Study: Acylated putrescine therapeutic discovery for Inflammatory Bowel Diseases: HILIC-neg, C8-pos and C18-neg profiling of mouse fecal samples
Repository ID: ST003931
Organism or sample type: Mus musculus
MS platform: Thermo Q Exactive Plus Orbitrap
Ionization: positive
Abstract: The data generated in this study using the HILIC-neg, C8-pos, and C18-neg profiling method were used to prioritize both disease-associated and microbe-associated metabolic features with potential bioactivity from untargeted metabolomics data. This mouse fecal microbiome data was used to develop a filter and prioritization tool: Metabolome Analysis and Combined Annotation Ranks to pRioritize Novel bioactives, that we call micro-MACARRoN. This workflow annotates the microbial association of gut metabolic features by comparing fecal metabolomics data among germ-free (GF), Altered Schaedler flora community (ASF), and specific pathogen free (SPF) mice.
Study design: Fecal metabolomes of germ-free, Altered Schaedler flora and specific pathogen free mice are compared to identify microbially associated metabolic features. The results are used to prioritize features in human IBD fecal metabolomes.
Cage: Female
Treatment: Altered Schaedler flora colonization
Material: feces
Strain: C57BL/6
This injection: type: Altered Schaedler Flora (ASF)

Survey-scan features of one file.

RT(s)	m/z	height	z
577	832.610	2.9e5	1
577	369.352	3.0e5	-
578	721.594	2.6e5	-
578	596.562	2.5e5	1
578	601.517	8.0e5	1
578	852.691	6.4e5	1
578	830.709	4.0e5	-
578	580.603	1.9e5	1
579	831.713	2.1e5	-
579	626.591	1.8e5	1
579	878.818	2.7e5	-
580	780.591	1.8e5	1
580	654.640	4.1e5	-
580	677.625	1.8e5	-
581	449.154	5.4e5	-
581	676.622	4.5e5	-
581	624.237	2.2e5	-
581	655.644	2.0e5	1
581	636.558	1.8e5	-
582	612.575	3.6e5	-
582	883.705	2.7e5	1
583	684.651	1.1e6	1
583	860.719	3.4e5	1
583	882.701	4.5e5	-
583	536.438	2.2e5	1
583	573.407	1.9e5	-
583	567.456	2.5e5	1
584	813.568	2.9e5	1
584	661.517	2.9e5	1
584	654.604	2.7e5	1
585	613.407	2.4e5	2
585	821.628	1.8e5	-
586	369.352	2.2e5	-
586	664.624	1.9e5	1
586	686.606	2.5e5	1
586	627.533	2.0e5	1
586	648.573	3.0e5	1
587	545.541	2.6e5	-
587	751.564	2.2e5	1
588	629.549	2.5e5	1
588	859.643	2.0e5	1
589	950.931	4.2e5	3
589	753.582	4.9e5	1
590	376.297	2.5e5	1
591	575.481	3.7e5	1
591	570.525	4.5e5	1
591	719.595	2.4e5	1
591	714.640	2.3e5	1
592	666.604	8.0e5	1
592	622.614	9.5e5	1
592	644.596	4.8e5	1
593	847.643	3.7e5	1
593	896.717	5.5e5	1
593	874.735	4.2e5	1
595	465.467	3.6e5	1
595	720.648	2.5e5	1
595	698.666	2.2e5	1
596	656.583	4.3e5	1
596	835.643	4.2e5	1
596	661.538	2.4e5	-
596	688.622	4.5e5	1
596	666.640	3.8e5	1
597	702.638	1.9e5	1
597	685.413	7.7e5	1
597	669.441	6.6e5	1
598	607.566	1.0e6	1
598	652.660	3.0e5	1
600	928.760	2.5e5	1
600	663.532	4.3e5	1
600	656.619	4.1e5	1
600	933.716	4.1e5	1
600	540.469	3.1e5	-
600	541.475	2.2e5	1
600	571.488	1.9e5	1
601	341.305	3.8e5	1
602	823.642	1.1e6	1
602	818.687	5.0e5	1
603	828.650	2.1e5	1
603	631.564	2.7e5	1
603	856.703	5.1e5	1
604	749.548	1.9e5	1
604	835.643	3.0e5	1
605	636.629	5.0e5	1
605	704.653	2.2e5	1
605	658.611	2.0e5	1
605	682.671	2.4e5	1
606	536.438	5.0e5	-
606	648.629	3.3e5	1
606	734.664	2.0e5	1
607	915.705	4.1e5	1
607	584.562	3.2e5	-
607	589.517	2.3e5	1
608	361.327	7.7e5	-
608	369.352	2.5e5	-
608	672.627	2.1e5	-
608	620.577	3.4e5	1
608	540.469	2.0e5	-
608	909.715	2.0e5	1
608	668.619	2.8e5	1
609	673.574	4.1e5	1
610	538.454	2.5e5	1
610	908.735	2.0e5	-
610	569.472	2.1e5	1
611	654.622	1.9e5	1
612	910.754	1.9e5	1
612	1059.000	1.8e5	-
612	397.383	3.8e5	1
612	891.706	3.0e5	-
612	853.632	2.0e5	-
612	886.751	1.8e5	-
613	536.438	7.6e5	1
613	567.456	9.3e5	1
613	684.614	2.4e5	-
613	657.580	2.2e5	1
613	892.709	1.9e5	-
615	369.352	2.2e5	-
615	935.732	2.4e5	1
616	515.530	2.2e5	1
617	543.493	5.1e5	1
617	699.591	4.9e5	1
617	696.687	3.6e5	1
617	718.669	2.9e5	1
617	565.475	2.0e5	1
617	581.450	1.8e5	-
617	694.635	3.1e5	1
619	920.732	8.0e5	1
619	760.645	7.8e5	1
619	648.608	5.8e5	1
619	749.548	1.0e6	1
619	765.601	6.1e5	1
619	653.563	4.8e5	1
619	727.566	3.9e5	1
619	758.609	3.7e5	1
619	913.769	6.2e5	-
619	863.674	3.7e5	1
619	839.674	2.5e5	1
620	918.724	1.0e6	-
620	914.773	2.4e5	-
620	933.693	1.8e5	-
621	919.728	3.4e5	-
621	877.728	2.6e5	-
621	912.766	1.0e6	-
622	686.643	4.4e5	1
622	664.660	3.8e5	1
622	633.580	2.7e5	1
622	744.629	1.9e5	1
624	910.750	9.1e5	1
624	915.706	7.8e5	1
626	369.352	2.5e5	-
627	659.595	6.5e5	1
627	637.613	3.6e5	1
627	583.464	1.1e6	1
627	567.490	5.4e5	-
627	666.676	4.1e5	1
627	688.658	2.5e5	1
627	654.640	1.9e5	-
628	576.551	5.6e5	1
628	817.611	3.1e5	-
628	829.690	4.3e5	-
628	835.600	5.6e5	1
628	853.728	2.1e5	-
629	828.687	6.1e5	-
629	736.645	5.2e5	1
629	741.600	3.1e5	1
629	568.494	2.3e5	1
629	818.614	2.1e5	-
629	664.660	7.4e5	-
629	690.582	3.3e5	1
629	686.643	2.3e5	1
630	665.664	3.8e5	-
630	812.656	3.5e5	1
630	369.352	3.4e5	-
630	383.331	1.8e5	-
631	612.594	2.3e5	1
631	886.750	7.0e5	1
631	972.695	3.7e5	1
632	956.730	6.9e5	1
632	891.706	5.3e5	1
632	700.658	3.8e5	1
632	978.712	2.3e5	1
632	802.727	4.2e5	1
632	678.676	4.2e5	1
635	919.737	1.0e6	-
635	762.661	5.3e5	1
635	550.556	2.4e5	1
635	767.616	4.1e5	1
635	865.690	2.2e5	1
635	879.744	1.8e5	1
635	914.781	6.8e5	1
635	920.740	6.4e5	1
635	869.722	6.3e5	1
635	864.766	4.3e5	1
636	576.572	3.1e5	1
637	712.645	3.2e5	-
637	581.527	2.6e5	-
637	702.674	4.3e5	1
638	717.599	2.0e5	-
638	680.692	5.7e5	1
638	842.614	3.3e5	-
638	754.650	2.1e5	1
638	759.605	2.1e5	1
639	841.611	5.8e5	-
639	836.656	4.0e5	1
640	666.582	3.3e5	1
641	722.666	2.5e5	1
641	678.676	8.7e5	1
641	700.658	3.6e5	1
642	895.737	8.2e5	1
642	970.745	6.5e5	1
642	727.622	3.7e5	1
642	986.710	3.7e5	1
642	817.744	2.6e5	-
642	890.781	5.7e5	1
642	992.727	2.1e5	-
642	298.199	2.0e5	-
643	816.742	4.5e5	-
644	738.661	2.2e5	1
644	917.721	9.4e5	1
645	639.629	3.2e5	1
646	661.611	5.9e5	1
646	826.672	4.6e5	1
646	833.584	3.6e5	1
648	369.352	1.9e5	-
648	712.661	3.4e5	1
648	717.616	2.4e5	1
649	916.796	2.1e5	-
650	921.752	3.6e5	1
650	687.626	5.8e5	1
650	397.383	3.0e5	1
650	665.645	2.4e5	-
651	715.600	4.1e5	1
651	769.632	1.9e5	1
651	395.367	1.8e5	-
651	764.677	2.0e5	1
652	413.266	1.9e5	-
652	771.605	1.8e5	1
654	888.766	5.7e5	1
654	893.721	5.4e5	1
654	962.779	2.1e5	1
654	713.642	2.0e5	1
655	409.312	1.8e5	-
655	897.752	1.9e5	-
656	297.223	2.1e5	-
658	745.632	5.0e5	1
658	789.594	2.1e5	1
658	773.620	6.8e5	1
658	740.676	7.1e5	1
659	768.665	5.9e5	1
659	919.736	5.3e5	1
660	914.781	7.1e5	1
660	840.602	2.8e5	-
660	857.584	2.7e5	1
660	843.617	2.8e5	-
660	854.681	4.3e5	1
660	399.251	2.3e5	-
661	836.655	8.6e5	1
661	842.613	7.2e5	-
661	853.682	4.6e5	-
662	838.662	2.1e5	-
663	906.754	3.9e5	1
663	913.668	4.1e5	1
665	369.351	2.0e5	-
667	887.689	5.5e5	1
667	882.734	5.2e5	1
667	754.692	2.0e5	-
668	689.642	6.6e5	1
668	711.605	3.8e5	1
668	667.660	3.3e5	1
669	408.309	6.7e5	-
669	409.383	2.9e5	-
669	278.245	3.6e5	-
669	282.204	2.8e5	1
671	906.260	9.5e5	1
671	715.657	3.2e5	1
671	889.668	2.6e5	-
672	306.277	6.1e5	-
672	324.893	2.1e5	-
672	252.045	2.5e5	-
673	330.336	6.9e5	-
673	898.785	1.9e5	-
674	921.751	2.0e5	-
674	916.795	2.5e5	1
676	710.644	2.2e5	-
676	936.780	1.9e5	1
677	356.352	2.4e5	-
677	715.599	1.8e5	-
678	768.707	8.7e5	1
678	856.739	4.6e5	1
678	409.383	4.2e5	1
678	773.663	3.9e5	-
678	630.618	2.9e5	1
678	397.382	2.2e5	1
678	682.649	2.0e5	1
678	844.739	9.3e5	1
678	687.605	3.8e5	1
679	849.694	5.7e5	1
679	774.666	2.0e5	1
679	861.694	2.4e5	-
680	882.755	3.9e5	1
680	887.710	2.8e5	1
681	847.658	1.8e5	1
681	842.702	1.8e5	1
682	711.605	4.1e5	1
682	706.650	6.4e5	1
683	794.724	2.5e5	1
683	708.663	1.9e5	1
685	780.665	3.5e5	-
685	781.669	2.2e5	1
686	782.723	6.5e5	1
686	787.678	3.2e5	1
686	825.695	2.9e5	1
686	832.739	1.8e5	1
686	820.739	5.6e5	1
686	863.710	2.9e5	1
686	502.374	2.0e5	-
687	784.732	4.3e5	1
687	754.728	1.9e5	1
687	244.191	7.8e5	-
688	858.754	8.1e5	1
688	458.348	2.1e5	-
688	289.293	7.6e5	-
689	963.695	3.6e5	1
689	937.796	3.1e5	-
689	599.503	3.1e5	1
689	897.654	2.3e5	-
689	939.794	2.3e5	1
689	224.190	2.1e5	-
689	1031.683	1.9e5	1
689	879.743	6.7e5	1
689	302.305	2.4e5	-
689	438.378	2.2e5	-
689	978.848	2.0e5	-
689	695.690	1.9e5	1
689	969.711	2.3e5	-
690	919.703	7.9e5	1
690	938.794	4.4e5	-
690	414.321	2.1e5	-
692	860.769	3.4e5	-
692	853.716	2.5e5	1
692	802.650	1.8e5	1
692	664.603	3.1e5	1
693	696.664	2.7e5	1
693	861.773	2.2e5	-
693	867.683	1.9e5	1
693	669.558	1.9e5	-
693	687.605	8.5e5	1
693	889.726	3.8e5	1
693	884.770	8.3e5	1
693	922.787	1.9e5	1
693	381.297	2.4e5	-
694	801.694	3.8e5	1
694	369.352	3.6e5	-
695	786.747	1.9e5	1
695	834.754	3.0e5	1
696	914.791	3.3e5	-
696	599.503	2.3e5	1
696	230.248	2.4e5	-
696	954.850	1.9e5	-
697	855.746	4.6e5	1
697	939.696	3.5e5	1
697	575.503	2.4e5	1
697	928.832	1.9e5	-
697	708.665	7.8e5	-
697	863.691	6.9e5	1
697	894.733	2.8e5	1
698	885.673	1.0e6	1
698	842.701	8.8e5	1
698	825.675	6.3e5	1
698	690.618	5.0e5	1
698	709.668	4.1e5	1
698	695.573	2.3e5	1
699	847.657	8.8e5	1
699	431.352	2.5e5	1
699	684.577	2.5e5	1
699	713.619	2.5e5	1
699	658.649	6.6e5	1
699	381.351	4.8e5	1
699	663.604	2.5e5	1
700	678.618	1.0e6	1
700	980.277	8.6e5	1
700	683.573	4.6e5	-
700	704.633	3.5e5	1
700	822.754	7.5e5	1
701	860.770	6.9e5	1
701	834.826	3.3e5	1
701	372.347	2.0e5	-
701	352.321	4.7e5	-
701	940.808	3.4e5	-
702	304.285	5.0e5	1
702	601.518	2.2e5	1
702	1033.699	1.9e5	1
702	939.813	2.3e5	-
702	881.759	5.3e5	1
702	965.709	3.5e5	1
702	899.716	3.2e5	-
702	317.324	2.9e5	-
702	258.279	2.1e5	-
702	332.316	2.0e5	1
703	383.367	2.2e5	1
704	368.316	1.8e5	-
